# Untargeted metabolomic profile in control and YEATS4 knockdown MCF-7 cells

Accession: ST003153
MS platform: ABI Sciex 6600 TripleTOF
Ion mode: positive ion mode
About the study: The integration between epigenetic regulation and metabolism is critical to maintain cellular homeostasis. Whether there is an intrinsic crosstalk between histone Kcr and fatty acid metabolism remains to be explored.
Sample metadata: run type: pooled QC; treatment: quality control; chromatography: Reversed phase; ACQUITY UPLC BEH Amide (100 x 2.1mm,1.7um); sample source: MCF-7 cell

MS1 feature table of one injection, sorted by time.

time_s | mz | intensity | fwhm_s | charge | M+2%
412 | 331.558 | 1.5e3 | 5 | - | -
412 | 185.083 | 1.5e3 | 23 | - | -
412 | 205.093 | 5.6e3 | 57 | - | -
412 | 357.071 | 3.8e3 | 3 | - | -
412 | 1033.207 | 3.5e3 | 4 | 1 | -
412 | 492.211 | 2.9e3 | 3 | - | -
412 | 307.094 | 2.6e3 | 9 | - | -
412 | 529.242 | 2.2e3 | 3 | - | -
412 | 371.072 | 2.1e3 | 4 | - | -
412 | 182.063 | 2.0e3 | 5 | - | -
412 | 536.185 | 2.0e3 | 9 | - | -
412 | 545.092 | 1.9e3 | 4 | - | -
412 | 859.145 | 1.8e3 | 4 | - | -
412 | 318.144 | 1.7e3 | 6 | - | -
412 | 694.160 | 1.6e3 | 3 | - | -
412 | 160.101 | 1.6e3 | 9 | - | -
413 | 801.481 | 9.2e3 | 3 | 1 | -
413 | 358.136 | 7.2e3 | 5 | - | -
413 | 317.206 | 3.7e3 | 6 | - | -
413 | 412.155 | 3.6e3 | 15 | - | -
413 | 561.326 | 3.0e3 | 6 | 1 | -
413 | 347.182 | 2.7e3 | 3 | - | -
413 | 384.565 | 2.7e3 | 5 | - | -
413 | 362.171 | 2.6e3 | 4 | - | -
413 | 952.504 | 2.1e3 | 3 | 2 | -
413 | 365.152 | 2.0e3 | 7 | - | -
413 | 386.033 | 2.0e3 | 14 | - | -
413 | 431.242 | 1.9e3 | 5 | - | -
413 | 767.126 | 1.8e3 | 5 | - | -
413 | 361.081 | 1.8e3 | 9 | - | -
413 | 1184.565 | 1.7e3 | 3 | - | -
413 | 690.140 | 1.6e3 | 6 | - | -
413 | 258.993 | 1.6e3 | 3 | - | -
413 | 1025.683 | 1.6e3 | 5 | - | -
413 | 366.155 | 1.6e3 | 6 | - | -
413 | 397.180 | 4.6e3 | 19 | 1 | -
413 | 218.158 | 4.5e3 | 4 | - | -
413 | 404.230 | 3.9e3 | 4 | - | -
413 | 456.224 | 3.7e3 | 4 | 1 | -
413 | 756.417 | 2.7e3 | 3 | 2 | -
